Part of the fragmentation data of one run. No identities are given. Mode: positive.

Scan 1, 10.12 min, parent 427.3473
strong (>30%): 425.2097 145.1017 222.1102 194.1202 217.1958 334.2415 409.3311 159.1199 287.2044 425.2551 181.1038 195.1075 148.1171 155.1056 186.0646 210.1527 340.2420 245.0289 329.1561 105.0705 313.2862 392.3608 386.2495 147.0769 425.3278 149.9754 177.0937 255.1735 221.1335 278.1776 388.2692 407.3295 223.1171 149.0970 410.3354 144.0783

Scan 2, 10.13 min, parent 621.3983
strong (>30%): 563.3502 619.4416 619.3672 467.2876 618.3715 560.3536 233.0805 475.3928 618.4207
medium (5-30%): 564.3493 234.1231 530.3213 348.6535 617.8992 201.0838 471.2933 193.0989 409.2864 184.0759 235.1101 280.2117 267.1578 173.1280 294.1652 564.2594 564.4448 219.1086 451.2830 281.1318

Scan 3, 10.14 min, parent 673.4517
strong (>30%): 673.4511 671.5032
medium (5-30%): 671.4167 109.1006 157.1006 581.3928 159.0800 103.0753 670.9536 147.1156 131.0821 133.0980 155.0844 655.5195 361.2010 670.4526 332.1826 257.2310 670.3455 670.4031 666.8394 258.1483 436.1660 257.1497 343.1924 161.0978 119.0856 373.2144 325.2388 171.1166 197.1356 233.1268 365.3035 491.2037 655.4409 211.1554

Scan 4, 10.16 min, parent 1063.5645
strong (>30%): 1063.5525
medium (5-30%): 269.1976 1061.6493 221.1291 687.1962 347.2290 692.4039 549.3375 537.3986 539.6725 566.3806 171.1152 807.4133 1024.5735 187.1128 621.3936 463.2954 432.2438 1061.9767 730.3724 743.4000 463.3306 626.4090 635.3931 313.1802

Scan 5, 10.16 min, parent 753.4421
strong (>30%): 753.4344
medium (5-30%): 413.2692 149.0965 365.3083 739.4814 735.4391 361.2404 749.5147 414.2805 352.2612 750.4081 362.2392 411.2543
weak (<5%): 562.2213 283.2054 257.1239 368.2296 295.1835 398.2618 751.1723 706.4853 171.1183 413.3290 404.2094 407.3254 749.4425 750.4562 146.1155

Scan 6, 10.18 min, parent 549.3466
strong (>30%): 377.1934 489.3202 217.1233 546.3801 265.0677 133.0659 437.2098
medium (5-30%): 547.3885 207.0646 235.1303 179.0703 327.1821 276.1590 379.2235 530.3812 234.1478 161.0611 225.0727 203.1453 331.2190 258.1507 378.2334 476.2554 378.1985 295.1079 187.1542 259.1648 511.3954 547.2223 341.2740 265.2805 295.2000 123.0395 219.1024 289.1188 124.0785

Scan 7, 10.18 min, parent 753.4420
strong (>30%): 753.4348
medium (5-30%): 361.2366 163.1101 193.0893 362.2411 295.1951 430.2878 322.2045 399.2387 750.4068 415.2800 751.4082 387.2465 136.0860 226.0899 281.2032 443.3609 259.2000 750.4847 548.7390
weak (<5%): 413.2694 164.1195 411.2722 113.0597 227.1991 277.2215 296.1940 362.3082 337.1763 149.0990 301.2174 409.3513 718.5657 413.1989 280.0251 583.3442

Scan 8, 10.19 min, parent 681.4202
strong (>30%): 681.4103
medium (5-30%): 603.3810 527.3182 367.1983 109.0994 467.2814 264.1334 431.2670 292.1431 157.0981
weak (<5%): 679.4703 622.3817 237.1550 371.2124 434.2665 199.1205 184.1113 142.0616 247.1069 313.1726 173.1000 415.2573 549.7830 201.2559 177.0891 187.1129 133.0994 621.3857 604.3715 323.1391 511.2850 551.3303 662.4791 678.4400 657.4408 443.2243

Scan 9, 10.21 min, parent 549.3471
strong (>30%): 377.1918 489.3137 546.4216 265.0711 546.3762 547.3836 133.0621 379.1931 547.3416 225.0779 276.1535 207.0987 324.1458 117.0692 121.1058
medium (5-30%): 547.7646 207.0735 161.0610 147.1197 378.1915 490.3378 185.1352 390.1981 437.2097 509.3754 315.1835 378.2798 435.2660 192.0652 258.1509 235.1381 532.2134

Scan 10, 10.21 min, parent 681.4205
strong (>30%): 681.4109
medium (5-30%): 603.3845 264.1261 663.4077 604.3795 515.3245 227.1335 527.3099 559.8121 591.3525 509.2955 679.4797 161.1001 171.1173 178.0956 271.1397 589.3477 605.4070 237.1488 144.0454 203.1424 179.1661 403.2479 639.4024 668.4472
weak (<5%): 621.3657 636.3792 251.1590 468.3017 661.3536 572.1483 185.0936 209.1290 311.1618 273.1516 175.1085

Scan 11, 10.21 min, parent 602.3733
strong (>30%): 602.3651
medium (5-30%): 599.4097 292.1522 274.1467 482.3224 542.3522 150.1208 173.1375 229.1225 370.2046 246.1507 247.1344 293.1657 600.4006 430.2195 275.1417 145.0639 163.1116 430.2942 283.1408 597.6661 299.2047 366.2270 483.3209 482.3961 99.0015 314.1331 125.0663 194.0428 223.1409 252.1247 293.2045 311.1776 219.1671 244.1675 572.8556

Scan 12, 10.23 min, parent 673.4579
strong (>30%): 673.4495
medium (5-30%): 671.4211 670.9562 515.3176 389.2537
weak (<5%): 179.1039 195.1108 333.1844 514.7556 163.1125 670.3982 657.3493 133.1072 289.1964 300.2056 460.7985 173.1309 669.4703 237.1894 197.1326 131.0845 361.2075 185.0901 161.0965 185.1521 299.2221 388.2482 317.1966 287.1776 514.3060 315.2187 243.1772 670.1921

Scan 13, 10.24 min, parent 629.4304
strong (>30%): 629.4222
medium (5-30%): 460.2657 211.1393 308.1482 391.3060
weak (<5%): 288.7332 422.2669 187.0875 609.4261 267.1136 109.1024 293.1784 466.2652 626.4343 582.3392 315.2044 627.3907 487.2633 626.2946 301.1947 235.1717 269.0980 205.0833 627.3510 460.2390 471.2945

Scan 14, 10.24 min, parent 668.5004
strong (>30%): 185.1525 668.5031
medium (5-30%): 181.0798 155.0833 361.2078 608.4380 263.1564 624.4676 421.2563 388.2557 186.1528 115.0807 149.0991 428.3393 665.4109 666.4218 150.1378 496.8074 536.3518 299.1927 179.1033 343.2025 288.2017 293.1748 197.1133 651.4719

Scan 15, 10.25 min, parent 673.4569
strong (>30%): 673.4486
medium (5-30%): 671.4188 181.1028 187.1557 109.1013
weak (<5%): 257.1833 235.1465 316.2122 670.9448 670.2908 670.4083 375.2176 515.3212 343.1953 221.1558 299.2079 670.4573 421.2543 490.7748 171.0840 197.1281 133.1004 149.0957 209.1471 671.3438 131.0863 103.0714 173.1327 670.0483 123.1133 670.6135 93.0684 241.1686 157.1026 211.1460 242.1587

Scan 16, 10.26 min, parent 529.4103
strong (>30%): 515.2402 529.4040 133.0653 500.2194 527.3806
medium (5-30%): 505.2598 179.0738 487.2431 207.0630 225.0751 163.1455 471.1746 516.2363 471.2523 151.0798 118.1215 161.0598 192.0972 442.1761 469.2297 476.2216 489.2502 243.0930 511.3636 189.0590 355.2112 201.1641 209.0989 277.1693 503.2264 185.0962 527.2253 253.1844

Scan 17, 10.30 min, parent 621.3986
strong (>30%): 621.3920 185.1540
medium (5-30%): 529.3273 327.1856 251.1845 364.1827 311.2994 619.4477 261.1430 264.2720 311.1555 251.1404 619.3856 320.1727 590.4194 77.9962 183.1302 500.1822 149.0942 107.0483 236.1758 618.6022 228.1129 261.2564 391.2900 467.2756 177.0946 465.2202 219.1712 600.4550 604.5924 608.2823 618.8716 337.1634 619.3074
weak (<5%): 530.3206

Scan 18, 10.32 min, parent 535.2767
strong (>30%): 533.2511 507.2751 315.1873 533.3632 435.2594 201.1676 156.0829 145.0889 447.2189 316.1884 118.0718 515.2476 448.2265
medium (5-30%): 219.1779 157.0888 507.2315 448.2606 250.1798 256.1127 533.4790 367.6971 506.2453 531.5856 532.4009 516.2404 192.1384 508.2737 446.2334 233.0653 495.7657 193.1025 259.1426 505.2655 251.1567 172.1093 347.1593

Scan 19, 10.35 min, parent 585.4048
strong (>30%): 585.3973
medium (5-30%): 195.1196 109.0981 566.1964 212.1171 347.2515 135.1165 375.2754 534.2487 247.1160 186.1596 239.1421 157.1074 134.1035 583.3882 133.1026 146.1024 149.1344 220.1270 225.1598 582.4868 149.0988 522.3989 263.1622 301.1381 159.0801 180.0901 571.3868 119.0844 278.2074 173.1387 362.2572 541.4111 567.3151 183.1228 583.3494

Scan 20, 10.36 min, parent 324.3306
strong (>30%): 284.2955
medium (5-30%): 324.3265 121.1003 285.3009 265.2589 247.2409 195.1718 167.1863 299.2182 153.1242

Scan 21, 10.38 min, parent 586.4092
strong (>30%): 306.2759 584.4167 187.1432 469.7902 583.3755 119.0827 414.6697 133.1026 583.4141 167.1121 196.1261 221.1451 351.0608 117.0730 174.1448 567.4031
medium (5-30%): 249.1585 261.1555 541.4231 148.0785 227.1436 390.2596 492.3658 493.3624 584.3790

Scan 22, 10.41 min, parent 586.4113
strong (>30%): 306.2762 569.4528 307.2800 583.3503 135.1179 571.3622 584.4169 119.0888 177.1117
medium (5-30%): 284.2964 145.0998 251.1406 159.1119 197.1264 583.4169 160.1167 318.0981 93.0043 151.1485 235.1396 240.1799 241.1359 216.1439 317.2360 121.1007 185.1331 584.5231 109.1014 203.1237 385.2506 567.4017 309.2240 363.2725 567.2131 361.2640 199.1434

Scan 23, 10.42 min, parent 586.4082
strong (>30%): 306.2769 584.4304 567.4156 583.4174 407.8377
medium (5-30%): 202.1402 133.0989 159.1134 391.3127 269.1915 300.1997 187.1351 567.4546 197.1189 197.1385 362.8552 172.0663 522.3802 525.1406 212.1615 136.1165 353.2706 361.2566 147.1154 237.1299 163.1060 427.2699 157.1046 583.3428 307.2757 428.2663 584.5031

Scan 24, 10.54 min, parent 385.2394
strong (>30%): 385.2340
medium (5-30%): 131.0866 127.0884 338.3462 368.3363 240.1629 128.0667 210.1119 240.8970
weak (<5%): 163.1584 115.0378 367.3376 365.3192 383.1431 383.2189 284.3057 201.0895 167.1104

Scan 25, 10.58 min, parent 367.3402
strong (>30%): 367.3362 159.1174 145.1008
medium (5-30%): 119.0877 133.1006 131.0850 365.2915 157.1002 123.1154 173.1301 147.1165 241.1964 109.1007 171.1144 117.0680 161.1381 134.1004 247.2350 165.1612 273.2662 287.2755 105.0703 144.0919 143.0869 187.1502 340.2022 95.0841 213.1615 261.2550 107.0854 175.7961 135.1203 169.1001 172.1499 254.2028 365.1343

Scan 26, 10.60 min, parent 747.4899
strong (>30%): 385.2343
medium (5-30%): 745.5107 386.2396 189.1293 383.3136 387.2444 309.1210 307.0301 743.4726 543.2650 337.2448 537.7581 291.2030 187.1100 591.3990 385.3170 287.1282 744.4424 744.5137

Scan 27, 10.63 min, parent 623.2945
strong (>30%): 621.3913 545.2537 546.2593
medium (5-30%): 573.2490 605.2735 564.2708 536.2700 574.2531 529.3295 535.2702 606.2780 177.0908 565.2724 476.2197 504.2475 503.2438 476.2533 563.2613 485.2342 547.2631 421.2381 422.2387 486.2042 475.2133 577.2762 499.2119
weak (<5%): 500.2173 530.3242 320.1522 477.2299 591.2617 562.2634 607.2755 261.1485 478.2245 489.2180

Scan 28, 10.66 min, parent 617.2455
strong (>30%): 617.2417 615.4048 529.3269 311.1607 307.1691
medium (5-30%): 216.1391 515.4507 615.3372 571.2354 334.1326 557.2195 95.0446 159.0814 321.1699 530.3275 515.3101 614.3242 351.2074 199.1497 107.0843 259.1516 467.2952

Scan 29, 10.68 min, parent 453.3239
strong (>30%): 453.3181
medium (5-30%): 451.3086 451.2231 450.2490 422.0495 172.9155 289.0956 353.7196 212.9382 413.2823 165.1691 435.3828 451.3984 311.2967
weak (<5%): 405.3145

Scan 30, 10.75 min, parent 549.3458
strong (>30%): 549.3404
medium (5-30%): 207.0656 533.2828 251.0893 547.4566 185.0837 377.1939 225.0743 437.2158 133.1060 439.2271 227.1823 493.2695 237.1606 158.1019 546.1831 209.1440 500.5327 525.8143 95.0917 489.3117 135.1130 278.2456 139.0714 200.0894 213.1638 216.0481 295.2405 427.0020 59.0040 477.4198 231.1347 243.2089
weak (<5%): 197.0809 547.2372 151.0696

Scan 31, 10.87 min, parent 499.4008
strong (>30%): 497.3223 207.1515 122.0598 479.2649 370.6514 448.7498 167.0810 497.2858 151.1558
medium (5-30%): 107.0504 173.0434 327.1856 261.2642 227.1240 399.2623 167.1073 197.1284 483.3737 109.1030 121.0643 209.1513 497.3672 271.2048 251.1859 480.2506 484.3722

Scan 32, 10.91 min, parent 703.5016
strong (>30%): 703.4932
medium (5-30%): 701.4430 700.4243 701.3792 248.1633 288.8145 319.2660 350.2862 402.1743 227.1827 202.1685 207.1015 312.2877 173.0761 700.3176 332.1778 239.0939 275.1786 423.2589 145.1034 661.5499

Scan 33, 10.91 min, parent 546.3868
strong (>30%): 207.0663 225.0740 189.0571 179.0699 543.3854 544.4427 544.3645 355.2102 185.0814 131.0866 489.3181 125.0952 167.0657 183.0683 377.1894 161.0607 139.0726 490.3240 484.3856 379.1943 482.3742 283.0839 151.0409 151.0726 329.1236
medium (5-30%): 245.1027 437.2137 137.0606 511.4364 443.3373 434.2578 192.1381 491.3217 107.0839 528.4409

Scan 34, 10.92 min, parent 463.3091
strong (>30%): 423.2646 461.4191 270.2436 461.3705 353.2085 122.0947 423.3368 242.2172 201.1304 352.1817 443.2917 157.0986 298.2757 461.1765 177.1288 393.3668 351.1873

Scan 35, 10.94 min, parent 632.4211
strong (>30%): 632.4129 293.1725
medium (5-30%): 630.3998 251.0923 572.3883 460.2616 629.4215 121.0987 573.3953 205.0858 234.1489 308.1499 244.1338 216.9814 233.0807 294.1747 520.2861 262.1440 272.1299 288.1302 266.1397 248.1379 576.3642 341.2040 117.0670 516.3300 216.1422 263.1431 615.5342 233.1293 344.1835 461.2650 242.1584 250.1423 419.2483 211.0967

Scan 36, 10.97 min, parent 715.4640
strong (>30%): 173.1331 715.4565 187.1125
medium (5-30%): 185.1327 174.1352 255.2112 188.1151 433.2579 659.4373 211.1490 434.2630 415.2545 310.1543 309.1261 334.1615 598.4149 201.1263 269.1874 270.1496 463.2943 186.1371 216.1420 432.3164 335.1622 421.2512 657.4094 421.2971 712.5876 298.1371 199.1469 352.1768
weak (<5%): 251.2014 712.4608 315.2010 482.3133 328.1648

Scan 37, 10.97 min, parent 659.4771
strong (>30%): 659.4692
medium (5-30%): 185.0979 657.4314 149.0991 375.1946 441.2204 251.1765 656.4098 657.2793 397.6840 186.1054 657.7095 156.0905 115.0722 277.1325 657.4656 656.4976 657.3582 223.1435 223.1167 201.1140 313.1694 643.4816 443.2535 532.5101 442.2832 640.4954 241.1322 656.2300

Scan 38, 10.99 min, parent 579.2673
strong (>30%): 579.2599 519.2357 463.2109
medium (5-30%): 492.2516 520.2414 577.3682 449.1947 436.2198 475.2164 464.2220 464.2537 465.2525 551.2653 576.3763 491.2440 437.2309 476.2131 527.4740 119.0846 465.2139 576.8897 478.2420 535.2676 449.2581 143.0826 576.4377 373.2182 447.2400 507.2409 552.2684 576.5079 273.1573 577.4495 523.2366 477.2351 493.2591

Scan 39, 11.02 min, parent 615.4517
strong (>30%): 613.3281 175.1461 95.0852 327.1746 165.0486 187.1105 146.1199 215.1648 613.3870 555.3530 149.1293 242.1271 343.1984 612.4265

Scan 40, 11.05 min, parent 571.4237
strong (>30%): 571.4175
medium (5-30%): 253.0722 406.3692 569.4250 568.4309 197.0966 569.3870 569.3146 235.1380 225.1729 435.7806 238.1453 120.0860 306.2011 151.0849 99.0491 201.0983 272.1593 327.1334 402.1374 161.0643 200.1365 369.1872 499.4287
weak (<5%): 221.0424 569.2690 529.4127 309.1318 163.0762 312.3031 365.1959 181.0475

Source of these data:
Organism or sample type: Cyanobacteria
MS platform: maXis
Preparation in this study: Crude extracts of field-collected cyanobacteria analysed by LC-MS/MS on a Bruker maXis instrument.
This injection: method: maXis LC-MS/MS; material: field-collected marine cyanobacteria crude extract
Title: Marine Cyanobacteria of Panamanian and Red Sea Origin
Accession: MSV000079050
